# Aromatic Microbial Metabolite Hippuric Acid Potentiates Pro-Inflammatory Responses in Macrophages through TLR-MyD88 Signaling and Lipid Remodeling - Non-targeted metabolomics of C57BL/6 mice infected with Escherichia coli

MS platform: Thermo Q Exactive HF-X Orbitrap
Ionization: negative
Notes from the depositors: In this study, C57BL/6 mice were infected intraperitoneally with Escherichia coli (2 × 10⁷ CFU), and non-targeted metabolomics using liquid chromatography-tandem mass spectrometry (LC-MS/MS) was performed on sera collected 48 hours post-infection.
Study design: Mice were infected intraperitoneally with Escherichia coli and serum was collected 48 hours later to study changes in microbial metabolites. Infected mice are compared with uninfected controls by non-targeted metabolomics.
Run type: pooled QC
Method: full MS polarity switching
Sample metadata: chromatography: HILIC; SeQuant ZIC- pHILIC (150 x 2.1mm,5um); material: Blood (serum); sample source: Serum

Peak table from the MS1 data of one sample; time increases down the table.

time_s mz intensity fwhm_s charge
564 258.9919 8.4e5 16 1
564 400.8701 2.1e5 15 -
565 296.8963 1.7e6 15 -
565 130.0509 6.5e5 9 -
565 242.0437 6.1e5 9 -
565 241.0121 5.6e5 8 -
565 296.0381 3.7e5 10 -
565 80.9758 3.6e5 10 -
565 282.9682 3.1e5 7 -
566 115.0400 1.9e6 9 1
566 332.9175 1.7e6 7 -
566 314.9070 1.5e6 16 -
566 87.0452 1.1e6 36 -
566 283.1050 8.2e5 9 1
566 237.9291 8.0e5 15 1
566 238.9263 5.3e5 15 -
566 410.8950 4.5e5 9 1
566 243.0277 4.2e5 12 -
566 392.8845 3.7e5 15 1
566 259.0130 3.6e5 11 -
566 218.9189 3.3e5 17 -
566 297.8958 2.6e5 16 -
566 315.9064 2.3e5 16 -
566 80.9763 2.1e5 3 -
567 225.0995 1.4e6 9 1
567 89.0244 1.3e6 6 -
567 124.0073 1.2e6 5 -
567 254.9401 8.9e5 9 -
567 133.0272 8.9e5 3 -
567 563.2215 6.0e5 7 1
567 326.9374 4.6e5 10 -
567 261.0383 4.3e5 8 -
567 186.0174 4.3e5 7 -
567 342.9968 3.2e5 12 -
567 274.0029 3.1e5 11 -
567 616.1331 2.7e5 8 -
567 176.0565 2.4e5 9 -
567 273.0384 2.3e5 9 -
568 131.0350 2.2e6 10 1
568 74.0248 1.8e6 9 -
568 300.0492 7.3e5 8 1
568 285.9866 3.6e5 8 -
568 166.0292 2.5e5 10 -
568 100.0404 2.5e5 32 -
569 142.0509 8.5e5 14 1
569 108.0424 8.1e5 9 -
569 278.0007 5.4e5 7 -
569 254.0342 3.9e5 9 -
569 115.9207 2.1e5 15 -
571 136.0436 3.3e6 14 -
571 194.9059 3.3e6 9 -
571 545.5676 2.9e6 11 3
571 408.9235 1.8e6 11 2
571 409.1743 1.6e6 9 -
571 382.1009 9.0e5 8 1
571 327.1380 4.1e5 8 -
571 829.8471 3.5e5 9 2
571 409.6757 3.4e5 8 -
571 292.9928 2.1e5 7 -
572 174.0884 3.3e6 3 -
572 124.0074 2.2e6 7 -
572 91.0221 1.9e6 10 -
572 131.0826 1.8e6 3 -
572 88.0404 1.7e6 17 -
572 111.5081 2.9e5 8 -
572 90.9858 2.8e5 9 -
572 92.0475 2.8e5 14 -
573 133.0273 2.3e6 8 1
573 305.9957 3.1e5 15 -
573 115.0037 3.0e5 20 -
574 157.1234 1.8e6 6 -
574 326.9613 8.6e5 9 1
574 156.0303 5.4e5 9 -
574 343.0202 4.4e5 7 -
574 334.9471 2.5e5 10 -
574 207.9560 2.4e5 11 -
575 143.1077 1.9e6 8 -
575 248.9839 1.4e6 10 1
575 768.3321 1.2e6 10 2
575 95.9802 8.2e5 41 -
575 205.9606 7.4e5 10 -
575 212.9628 4.9e5 9 -
575 270.9319 4.6e5 9 1
575 511.8846 3.6e5 9 3
575 194.0129 3.5e5 8 -
575 304.0440 3.2e5 8 -
575 383.6616 2.4e5 7 2
576 219.1756 3.9e6 29 -
576 138.0197 2.6e6 15 -
576 99.0088 9.8e5 5 -
576 75.0088 7.9e5 11 -
576 111.0088 6.3e5 10 -
576 346.1023 4.9e5 8 -
576 256.0706 3.8e5 9 -
576 446.1187 3.7e5 7 -
576 363.0460 3.2e5 8 -
577 175.0248 2.7e6 4 1
577 116.9286 2.1e6 12 -
577 256.0941 2.8e5 8 -
577 368.0843 2.1e5 8 -
578 84.0091 3.4e6 4 -
578 203.0675 1.9e6 8 1
578 349.1844 7.8e5 8 1
578 296.0866 6.4e5 9 1
578 185.0568 5.1e5 9 -
578 648.2006 2.5e5 10 1
580 174.9567 2.3e6 17 -
580 96.9698 1.8e6 32 -
580 89.0244 1.3e6 7 -
580 87.0088 1.2e6 15 -
580 193.0354 8.3e5 4 -
580 371.1664 6.2e5 8 -
580 303.1313 5.2e5 8 -
581 73.0295 3.0e6 10 1
581 229.0120 2.0e6 9 1
581 99.0088 1.8e6 7 1
581 121.0295 1.5e6 96 -
581 115.0764 1.3e6 33 -
581 196.0704 7.8e5 11 -
582 76.9701 9.2e5 20 -
582 117.0221 6.2e5 9 -
582 163.0401 4.2e5 9 -
582 348.0539 3.0e5 8 -
583 116.9287 3.2e6 6 -
583 84.0091 3.1e6 9 -
583 181.0507 2.5e5 10 -
584 253.0502 2.7e6 9 1
584 272.8835 1.5e6 28 -
584 246.9682 1.1e6 9 -
584 324.9456 6.4e5 9 1
584 258.0386 2.9e5 9 -
584 130.0001 2.7e5 12 -
585 96.9697 3.3e6 7 -
585 168.9908 2.2e6 9 -
585 143.1078 1.9e6 16 -
585 78.9591 9.3e5 12 -
585 167.9973 4.9e5 9 -
585 174.0521 3.3e5 8 -
585 300.0491 3.1e5 10 -
585 341.1091 2.4e5 11 -
585 268.9162 2.3e5 8 3
585 342.9561 2.0e5 8 -
586 261.0076 3.5e6 11 1
586 148.0332 3.4e6 10 1
586 328.9812 3.2e6 9 -
586 251.0038 2.0e6 9 1
586 195.9059 1.0e6 29 -
586 103.0401 8.5e5 9 -
586 230.9970 6.9e5 11 1
586 327.9848 6.6e5 9 -
586 406.9586 6.2e5 9 1
586 250.0074 4.8e5 9 -
586 258.9212 3.7e5 28 -
586 273.8833 3.3e5 26 -
586 317.0281 2.6e5 7 -
586 329.9802 2.6e5 9 1
587 116.9286 3.4e6 18 -
587 138.0197 2.5e6 9 -
587 172.9580 2.1e6 10 -
587 85.0295 9.0e5 11 1
587 232.9249 3.8e5 22 -
587 117.9286 3.3e5 27 -
587 350.8608 3.2e5 27 1
587 246.9554 2.7e5 8 -
587 171.0412 2.5e5 8 -
587 320.9952 2.4e5 9 -
587 169.0119 2.3e5 8 -
589 147.0328 3.5e5 10 1
589 210.0286 2.8e5 8 -
589 222.0079 2.1e5 8 -
590 336.8987 4.8e5 26 -
590 198.9544 3.1e5 58 -
591 219.1756 3.6e6 14 -
591 93.0346 3.3e6 15 -
591 233.0781 1.1e6 8 1
591 194.0388 3.3e5 15 1
591 374.9867 3.1e5 15 -
591 243.0277 2.4e5 10 -
592 247.0310 1.6e6 10 -
592 76.9701 7.7e5 13 -
592 250.9466 3.7e5 10 -
592 122.0247 2.6e5 26 -
593 143.1078 1.7e6 7 -
593 260.9988 5.8e5 11 1
593 166.0146 4.4e5 11 -
594 156.9461 5.9e5 79 -
595 105.0378 1.2e6 10 -
595 227.9370 3.7e5 9 -
595 244.9396 2.8e5 9 -
597 91.0221 1.7e6 8 -
597 87.0452 7.5e5 3 -
597 73.0295 6.3e5 373 -
597 166.9962 4.6e5 8 -
597 318.9796 3.6e5 10 -
597 210.0079 3.0e5 9 -
597 344.9760 2.6e5 10 -
597 149.0276 2.3e5 10 -
598 229.0120 2.0e6 15 1
598 78.9591 5.7e5 9 -
598 196.9388 2.1e5 22 -
599 89.0245 1.1e6 13 -
599 260.0890 6.0e5 9 1
599 133.0142 5.9e5 6 -
599 143.9157 5.4e5 34 -
599 199.9690 4.2e5 7 -
599 160.0252 2.1e5 8 -
600 179.0562 1.0e6 3 -
600 154.9474 4.1e5 22 -
600 306.9895 3.1e5 13 -
601 172.9580 3.0e6 3 -
601 140.0119 2.1e6 5 -
601 143.1078 1.6e6 6 -
601 101.0608 1.1e6 29 -
601 173.9575 2.9e5 22 -
601 217.9893 2.3e5 6 -
602 158.9521 5.9e5 6 -
602 236.9296 5.2e5 6 -
602 177.0406 4.2e5 9 -
602 312.1093 2.7e5 9 -
603 78.9591 2.7e6 5 -
603 333.0596 1.5e6 6 1
603 361.0076 7.1e5 6 -
603 330.9019 6.5e5 6 -
603 234.9237 4.0e5 33 -
603 283.0301 3.6e5 6 -
603 348.9125 2.9e5 5 -
603 424.0496 2.7e5 8 -
603 279.0724 2.3e5 6 -
603 360.0112 2.1e5 6 -
604 252.9246 2.1e6 6 -
604 234.9140 1.5e6 5 -
604 312.8914 8.9e5 6 -
604 277.0332 6.8e5 7 -
604 170.9970 6.1e5 26 -
604 421.0662 2.5e5 11 -
604 299.0151 2.5e5 6 -
604 238.9186 2.1e5 5 -
604 325.1845 2.0e5 15 1
606 179.0562 3.7e6 8 1
606 219.1756 3.7e6 6 -
606 314.8805 1.9e6 6 -
606 91.0221 1.8e6 8 -
606 274.8726 9.7e5 7 -
606 326.9891 4.2e5 7 -
606 308.0578 4.0e5 42 -
606 237.9889 3.2e5 7 -
606 374.8472 2.9e5 6 -
606 80.9652 2.7e5 50 -
606 272.9242 2.5e5 6 -
606 358.8875 2.0e5 6 -
606 392.8581 2.0e5 5 -
606 332.8910 2.0e5 6 -
607 174.9567 4.0e6 24 -
607 174.9471 3.4e6 5 -
607 84.0091 3.3e6 22 -
607 236.9029 2.1e6 8 -
607 216.9286 1.3e6 36 -
607 156.9461 9.8e5 26 -
607 394.8467 6.7e5 7 -
607 296.8697 4.7e5 7 -
607 352.8905 3.3e5 8 -
607 356.8620 3.2e5 9 -
607 255.9131 3.1e5 7 -
607 467.0918 2.3e5 9 -
608 334.8800 3.4e6 8 1
608 115.0037 2.3e6 3 -
608 197.8951 5.3e5 8 1
608 178.8844 4.2e5 11 -
608 474.8133 2.7e5 9 -
608 198.9180 2.4e5 34 -
608 432.8570 2.2e5 9 -
609 292.9237 3.5e6 9 -
609 414.8465 2.1e6 10 -
609 314.9057 9.5e5 18 -
609 436.8284 3.1e5 14 -
609 412.8705 2.4e5 14 -
609 157.0143 2.3e5 10 -
609 205.0355 2.3e5 11 -
610 93.0346 3.4e6 9 -
610 512.8235 9.9e5 8 -
610 390.9007 4.8e5 8 -
610 158.9254 2.8e5 11 -
610 534.8057 2.2e5 8 -
611 412.8827 5.6e5 15 -
611 71.0138 4.2e5 6 -
611 116.0068 3.1e5 5 -
611 80.9652 2.6e5 24 -
611 346.9869 2.1e5 18 -
612 84.0091 3.4e6 5 -
612 238.9772 5.7e5 9 -
612 246.9920 2.3e5 14 -
612 132.5688 2.1e5 10 -
614 89.0245 2.7e6 8 1
614 275.0219 1.7e6 7 1
614 331.9480 4.1e5 8 -
614 240.9946 4.0e5 12 -
614 274.0255 3.6e5 8 -
614 316.9544 3.4e5 17 -
614 356.9998 3.0e5 19 -
614 308.9922 3.0e5 8 -
615 219.1756 4.1e6 27 -
615 481.0010 4.0e6 11 1
615 138.0197 2.6e6 17 -
615 143.1077 1.8e6 15 -
615 230.9917 1.7e6 9 -
615 578.9784 1.1e6 12 1
615 71.0139 6.3e5 8 -
615 484.9931 3.6e5 9 1
615 72.9931 2.6e5 10 -
615 232.9396 2.3e5 7 -
615 386.9698 2.3e5 7 -
616 93.0346 3.3e6 6 -
616 89.0245 2.3e6 7 1
616 133.0171 1.9e6 8 -
616 133.0261 4.8e5 10 -
616 133.0210 3.3e5 7 -
616 423.9795 3.3e5 12 -
616 328.9740 2.9e5 14 -
616 133.0078 2.7e5 7 -
617 425.0813 4.0e6 12 1
617 239.9968 6.8e5 14 -
617 368.0595 4.1e5 12 1
617 523.0583 3.2e5 12 -
617 272.9477 2.2e5 17 -
618 135.0298 2.9e6 3 -
618 207.0147 8.5e5 5 -
618 274.1412 5.7e5 9 1
618 236.9881 2.3e5 14 -
619 84.0091 3.4e6 11 -
619 93.0346 3.1e6 7 -
620 138.0197 2.4e6 8 -
620 151.0401 3.5e5 18 -
620 96.9771 3.2e5 9 -
621 143.1078 1.7e6 9 -
621 116.9285 1.3e6 8 -
621 439.0194 4.3e5 7 1
623 207.0148 2.8e6 7 1
623 136.0331 3.1e5 13 -
623 328.9375 2.7e5 10 -
624 259.0226 1.4e6 19 1
625 289.0333 6.6e5 9 1
625 351.0573 4.0e5 9 1
626 314.8805 1.5e6 23 -
626 296.8697 2.7e5 24 -
626 182.9970 2.0e5 10 -
627 91.0221 1.9e6 6 -
627 152.9864 1.3e6 9 -
632 84.0091 3.6e6 11 -
632 143.1078 1.7e6 14 -
632 197.8951 4.8e5 24 1
632 96.9772 3.4e5 8 -
632 365.0416 2.6e5 11 -
632 289.1156 2.6e5 7 -
632 403.1475 2.1e5 8 -
633 93.0346 3.3e6 13 -
633 258.9920 8.9e5 14 1
634 174.9471 4.1e6 16 -
634 143.9156 7.9e5 18 -
634 352.8499 4.2e5 23 1
634 374.8472 3.5e5 23 -
635 274.8726 1.8e6 24 -
635 234.9140 1.4e6 30 -
635 312.8915 8.3e5 30 -
635 330.9020 6.5e5 27 1
635 390.8689 2.1e5 26 -
636 252.9246 2.0e6 30 -
636 175.0361 7.9e5 8 1
636 132.0303 3.3e5 9 -
636 192.9115 3.2e5 31 -
636 118.9515 2.7e5 43 -
636 275.8724 2.5e5 23 1
637 350.8609 2.1e5 31 1
639 135.0300 2.7e6 14 -
639 254.9136 2.1e6 10 -
640 116.9286 3.6e6 18 -
640 156.9462 1.2e6 17 -
640 170.9970 5.9e5 46 -
641 93.0346 3.2e6 10 -
641 272.8835 1.1e6 33 -
641 195.9060 9.7e5 33 -
641 273.8834 2.2e5 31 -
642 84.0091 3.9e6 7 -
642 219.1756 3.7e6 15 -
642 138.0197 2.5e6 19 -
642 91.0221 1.9e6 11 -
642 143.1078 1.8e6 15 -
642 115.0764 1.4e6 51 -
642 76.9701 5.2e5 9 -
642 100.9856 3.4e5 47 -
642 558.0655 2.4e5 16 1
642 80.9652 2.0e5 24 -
643 89.0244 1.0e6 81 -
643 356.9999 4.7e5 8 -
643 117.9287 3.9e5 34 -
643 275.0888 3.3e5 8 1
643 348.9125 3.1e5 26 -
643 416.9667 2.9e5 8 -
643 378.9817 2.2e5 8 -
644 209.0305 1.9e6 15 1
644 337.0002 4.7e5 9 -
